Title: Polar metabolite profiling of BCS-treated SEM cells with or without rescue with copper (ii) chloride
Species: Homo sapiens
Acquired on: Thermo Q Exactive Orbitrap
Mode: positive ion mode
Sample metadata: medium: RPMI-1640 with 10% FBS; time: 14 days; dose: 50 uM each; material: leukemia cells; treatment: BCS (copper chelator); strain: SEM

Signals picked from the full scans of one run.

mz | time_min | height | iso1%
260.076 | 8.27 | 2.8e5 | -
238.092 | 8.27 | 2.8e5 | -
162.040 | 8.27 | 2.8e5 | -
142.050 | 8.27 | 2.8e5 | -
258.058 | 8.27 | 2.7e5 | -
145.061 | 8.27 | 2.6e5 | -
181.037 | 8.27 | 2.6e5 | -
230.066 | 8.27 | 2.6e5 | -
79.229 | 8.27 | 2.6e5 | -
294.082 | 8.27 | 2.5e5 | -
216.087 | 8.27 | 2.5e5 | -
185.027 | 8.27 | 2.5e5 | -
192.065 | 8.27 | 2.5e5 | -
157.050 | 8.27 | 2.5e5 | -
358.054 | 8.27 | 2.3e5 | -
265.103 | 8.27 | 2.3e5 | -
246.061 | 8.27 | 2.3e5 | -
344.040 | 8.27 | 2.3e5 | -
321.092 | 8.27 | 2.3e5 | -
206.066 | 8.27 | 2.2e5 | -
293.010 | 8.27 | 2.2e5 | -
113.107 | 8.27 | 2.2e5 | -
658.063 | 8.27 | 2.2e5 | -
359.012 | 8.27 | 2.2e5 | -
184.073 | 8.27 | 2.2e5 | -
430.090 | 8.27 | 2.1e5 | -
227.066 | 8.27 | 2.1e5 | -
161.056 | 8.27 | 2.0e5 | -
300.994 | 8.27 | 2.0e5 | -
322.076 | 8.27 | 2.0e5 | -
384.148 | 8.27 | 2.0e5 | -
112.087 | 8.27 | 1.9e5 | -
456.069 | 8.27 | 1.9e5 | -
263.076 | 8.27 | 1.9e5 | -
147.080 | 8.27 | 1.8e5 | -
168.069 | 8.27 | 1.7e5 | -
257.066 | 8.27 | 1.7e5 | -
383.216 | 8.27 | 1.7e5 | -
292.114 | 8.27 | 1.7e5 | -
221.065 | 8.27 | 1.6e5 | -
418.960 | 8.27 | 1.6e5 | -
179.034 | 8.27 | 1.6e5 | -
221.113 | 8.27 | 1.6e5 | -
170.045 | 8.27 | 1.5e5 | -
266.087 | 8.27 | 1.5e5 | -
472.128 | 8.27 | 1.5e5 | -
175.071 | 8.27 | 1.4e5 | -
276.195 | 8.27 | 1.3e5 | -
388.064 | 8.27 | 1.3e5 | -
434.934 | 8.27 | 1.2e5 | -
200.103 | 8.27 | 1.2e5 | -
294.116 | 8.27 | 1.2e5 | -
199.071 | 8.30 | 7.5e5 | -
162.076 | 8.30 | 5.8e5 | -
153.090 | 8.30 | 4.5e5 | -
286.103 | 8.30 | 3.8e5 | -
269.077 | 8.30 | 3.6e5 | -
319.041 | 8.30 | 3.2e5 | -
144.066 | 8.30 | 3.1e5 | -
261.072 | 8.30 | 2.2e5 | -
114.055 | 8.30 | 2.1e5 | -
273.058 | 8.30 | 1.9e5 | -
375.089 | 8.30 | 1.8e5 | -
406.130 | 8.30 | 1.7e5 | -
305.097 | 8.30 | 1.7e5 | -
264.071 | 8.30 | 1.6e5 | -
100.039 | 8.30 | 1.5e5 | -
251.988 | 8.30 | 1.5e5 | -
227.184 | 8.30 | 1.3e5 | -
313.175 | 8.30 | 1.0e5 | -
212.056 | 8.32 | 7.3e5 | -
117.113 | 8.32 | 7.2e5 | -
189.087 | 8.32 | 6.3e5 | -
250.051 | 8.32 | 2.7e5 | -
118.050 | 8.32 | 2.1e5 | -
180.087 | 8.32 | 1.8e5 | -
810.128 | 8.35 | 2.4e5 | -
308.156 | 8.35 | 9.7e4 | -
196.073 | 8.37 | 4.7e5 | -
236.014 | 8.40 | 5.9e5 | -
148.097 | 8.40 | 1.8e5 | -
231.145 | 8.40 | 1.7e5 | -
361.207 | 8.40 | 9.9e4 | -
329.097 | 8.40 | 9.6e4 | -
275.135 | 8.40 | 7.3e4 | -
322.105 | 8.42 | 2.0e5 | -
341.058 | 8.42 | 1.5e5 | -
143.995 | 8.42 | 8.8e4 | -
275.107 | 8.42 | 7.3e4 | -
123.989 | 8.45 | 3.6e5 | -
552.039 | 8.45 | 2.2e5 | -
185.963 | 8.45 | 1.6e5 | -
115.075 | 8.45 | 6.6e4 | -
302.097 | 8.47 | 4.9e5 | -
314.084 | 8.47 | 4.1e5 | -
134.045 | 8.47 | 1.9e5 | -
246.108 | 8.47 | 1.3e5 | -
236.150 | 8.47 | 1.2e5 | -
367.092 | 8.47 | 1.1e5 | -
445.382 | 8.47 | 9.7e4 | -
